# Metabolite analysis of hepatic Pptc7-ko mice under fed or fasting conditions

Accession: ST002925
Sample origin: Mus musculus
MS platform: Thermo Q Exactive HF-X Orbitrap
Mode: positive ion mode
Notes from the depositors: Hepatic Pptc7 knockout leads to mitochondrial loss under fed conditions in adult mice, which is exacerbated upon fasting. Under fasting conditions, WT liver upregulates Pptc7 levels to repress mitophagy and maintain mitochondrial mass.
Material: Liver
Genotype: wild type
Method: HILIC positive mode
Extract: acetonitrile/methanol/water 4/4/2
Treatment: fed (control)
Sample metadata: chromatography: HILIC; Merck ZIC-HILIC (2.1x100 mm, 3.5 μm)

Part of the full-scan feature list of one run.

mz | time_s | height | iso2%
344.2277 | 58 | 1.5e6 | -
165.0756 | 58 | 8.0e5 | -
197.4449 | 58 | 7.4e5 | -
627.2585 | 58 | 6.9e5 | -
198.8142 | 58 | 6.8e5 | -
349.1832 | 58 | 5.9e5 | -
316.1754 | 58 | 2.9e5 | -
619.2724 | 58 | 2.7e6 | -
337.1046 | 58 | 2.2e6 | -
135.0805 | 58 | 1.4e6 | -
79.9903 | 58 | 1.2e6 | -
728.3947 | 58 | 1.2e6 | 14
222.1278 | 58 | 9.5e5 | -
120.0481 | 58 | 3.3e5 | -
808.5159 | 58 | 3.2e5 | -
983.5761 | 58 | 3.1e5 | -
830.5006 | 58 | 3.1e5 | -
548.2355 | 58 | 3.0e5 | -
197.1198 | 58 | 2.9e5 | -
750.5411 | 58 | 2.6e5 | -
118.0653 | 58 | 2.5e5 | -
84.0449 | 58 | 2.4e5 | -
746.5612 | 58 | 2.3e5 | -
345.3110 | 58 | 2.3e5 | -
102.0554 | 59 | 1.1e6 | -
351.1501 | 59 | 2.8e5 | -
261.1996 | 59 | 4.9e5 | -
310.2100 | 60 | 8.4e5 | -
270.2173 | 60 | 6.4e5 | -
227.2118 | 60 | 5.9e5 | -
387.3581 | 60 | 4.3e5 | -
808.4824 | 60 | 3.9e5 | -
790.4519 | 60 | 3.6e5 | -
355.3315 | 60 | 3.5e5 | -
245.1940 | 61 | 2.3e6 | -
388.2539 | 61 | 7.5e5 | -
523.3351 | 61 | 5.3e5 | -
124.1122 | 61 | 3.0e5 | -
205.9438 | 61 | 2.4e5 | -
108.0560 | 61 | 8.8e5 | -
90.0919 | 61 | 3.8e5 | -
217.1548 | 61 | 2.5e5 | -
138.1277 | 62 | 1.2e6 | -
230.1751 | 62 | 5.9e5 | -
203.1388 | 62 | 5.4e5 | -
929.6221 | 62 | 2.6e5 | -
198.1850 | 62 | 1.5e6 | -
212.1644 | 62 | 8.6e5 | -
238.1473 | 62 | 5.8e5 | -
163.1480 | 62 | 3.3e5 | -
260.1291 | 62 | 3.1e5 | -
139.0502 | 63 | 3.5e5 | -
181.1587 | 63 | 3.3e5 | -
209.1536 | 63 | 2.7e5 | -
112.0508 | 63 | 2.5e5 | -
340.2593 | 64 | 1.3e6 | -
362.2413 | 64 | 1.2e6 | -
180.1746 | 64 | 7.6e5 | -
208.1696 | 64 | 6.6e5 | -
928.6191 | 64 | 4.4e5 | -
401.3371 | 64 | 3.5e5 | -
257.2221 | 64 | 2.7e5 | -
166.0976 | 64 | 2.6e5 | -
282.1466 | 64 | 2.5e5 | -
196.1334 | 64 | 2.4e5 | -
134.0812 | 64 | 1.7e6 | -
906.6372 | 64 | 3.9e5 | -
227.1643 | 64 | 3.0e5 | -
177.0658 | 65 | 1.7e6 | -
154.0498 | 65 | 9.6e5 | -
136.0393 | 65 | 5.6e5 | -
113.0713 | 65 | 3.4e5 | -
515.3151 | 65 | 2.6e5 | -
712.3008 | 65 | 6.0e5 | -
960.5432 | 65 | 5.7e5 | -
416.2280 | 65 | 3.8e5 | -
815.5100 | 65 | 2.6e5 | -
432.2802 | 66 | 4.7e5 | -
257.0994 | 66 | 4.7e5 | -
603.5347 | 67 | 7.3e5 | -
150.0550 | 67 | 5.9e5 | -
247.1151 | 67 | 2.8e5 | -
797.5311 | 67 | 2.4e5 | -
298.1687 | 68 | 4.6e5 | -
277.1767 | 68 | 2.3e5 | -
577.5192 | 68 | 2.5e6 | 12
168.0655 | 68 | 1.5e6 | -
575.5034 | 68 | 1.4e6 | -
771.5140 | 68 | 8.6e5 | -
100.0761 | 68 | 5.2e5 | -
769.5007 | 68 | 3.8e5 | -
749.5326 | 68 | 2.7e5 | -
329.3160 | 68 | 2.3e5 | -
446.2536 | 69 | 4.6e5 | -
320.1500 | 69 | 2.5e5 | -
601.5188 | 69 | 2.5e5 | -
124.0871 | 70 | 3.2e6 | -
152.9484 | 70 | 3.9e5 | -
251.0903 | 71 | 5.0e5 | -
476.3066 | 71 | 4.1e5 | -
252.1089 | 71 | 4.7e5 | -
146.9803 | 72 | 3.0e6 | -
912.5396 | 72 | 2.4e6 | 19
664.2978 | 72 | 1.4e6 | 10
460.2691 | 72 | 7.0e5 | -
235.9130 | 72 | 3.7e5 | -
181.1070 | 73 | 6.0e5 | -
233.9148 | 73 | 4.3e5 | -
392.2120 | 73 | 4.0e5 | -
324.8455 | 73 | 3.3e5 | -
167.0817 | 73 | 2.5e5 | -
189.1234 | 75 | 3.4e5 | -
145.9855 | 75 | 3.2e5 | -
288.1493 | 75 | 3.9e5 | -
413.7781 | 75 | 2.9e5 | -
275.2329 | 77 | 3.9e5 | -
190.1624 | 77 | 3.4e5 | -
128.1071 | 78 | 7.0e5 | -
178.1261 | 79 | 3.1e5 | -
514.2834 | 79 | 5.3e5 | -
525.2598 | 79 | 4.8e5 | -
558.2472 | 79 | 3.7e5 | -
252.1570 | 79 | 3.3e5 | -
154.0863 | 80 | 9.2e5 | -
384.7719 | 80 | 6.6e5 | -
256.8504 | 80 | 3.4e5 | -
731.4912 | 81 | 2.4e5 | -
69.0454 | 82 | 1.3e6 | -
357.1993 | 82 | 2.8e5 | -
236.1315 | 82 | 2.4e5 | -
496.2729 | 84 | 2.0e6 | -
536.2654 | 84 | 6.7e5 | -
233.1859 | 84 | 6.5e5 | -
134.0601 | 84 | 4.1e5 | -
257.9806 | 84 | 3.6e5 | -
695.4991 | 86 | 3.8e5 | -
115.0505 | 87 | 2.4e5 | -
453.3434 | 88 | 9.0e5 | -
475.3253 | 88 | 5.1e5 | -
130.1592 | 89 | 9.7e5 | -
112.0590 | 90 | 7.2e5 | -
172.0402 | 91 | 2.8e5 | -
86.0606 | 92 | 4.5e5 | -
273.2536 | 92 | 4.5e5 | -
483.2965 | 93 | 2.3e5 | -
113.0712 | 94 | 4.2e5 | -
167.0927 | 94 | 9.9e5 | -
104.0710 | 94 | 6.8e5 | -
150.0583 | 94 | 5.2e5 | -
517.3307 | 94 | 4.4e5 | -
457.1810 | 94 | 2.8e5 | -
461.2726 | 94 | 2.3e5 | -
464.2829 | 95 | 2.3e6 | -
522.2861 | 95 | 1.4e6 | -
708.5117 | 95 | 1.3e6 | 13
681.4833 | 95 | 1.0e6 | -
500.3042 | 95 | 7.9e5 | -
482.2937 | 95 | 7.6e5 | -
694.4957 | 95 | 6.9e5 | -
250.1837 | 95 | 6.1e5 | -
421.3171 | 95 | 3.3e5 | -
607.3912 | 95 | 3.3e5 | -
311.2117 | 95 | 2.8e5 | -
322.8473 | 95 | 2.8e5 | -
444.3835 | 95 | 2.8e5 | -
600.5068 | 95 | 2.3e5 | -
107.9672 | 95 | 2.0e6 | -
544.2681 | 95 | 5.4e5 | -
208.9183 | 95 | 4.3e5 | -
187.1441 | 95 | 3.6e5 | -
434.7799 | 95 | 3.4e5 | -
144.1019 | 95 | 3.2e5 | -
293.8956 | 95 | 2.3e5 | -
148.9934 | 96 | 1.4e6 | -
123.9409 | 96 | 1.1e6 | -
192.9444 | 96 | 4.8e5 | -
261.1995 | 98 | 7.9e5 | -
222.1523 | 98 | 7.5e5 | -
307.2014 | 98 | 3.0e5 | -
356.3521 | 99 | 1.6e6 | -
358.3679 | 99 | 7.9e5 | -
680.4801 | 99 | 2.1e6 | -
140.0818 | 99 | 1.7e6 | -
344.3157 | 99 | 5.0e5 | -
682.4861 | 99 | 2.7e5 | -
169.1335 | 99 | 2.6e5 | -
531.3098 | 100 | 1.0e6 | -
485.3584 | 101 | 2.3e6 | 6
198.1488 | 102 | 3.8e5 | -
331.3398 | 103 | 6.5e5 | -
116.0708 | 103 | 5.7e5 | -
130.0864 | 103 | 1.9e6 | -
245.2223 | 104 | 1.9e6 | -
148.0968 | 105 | 2.0e6 | -
384.7718 | 106 | 1.5e6 | -
256.8503 | 106 | 9.3e5 | -
124.0871 | 108 | 2.7e6 | -
120.0657 | 108 | 1.7e6 | -
230.1396 | 108 | 4.1e5 | -
339.3004 | 108 | 2.3e5 | -
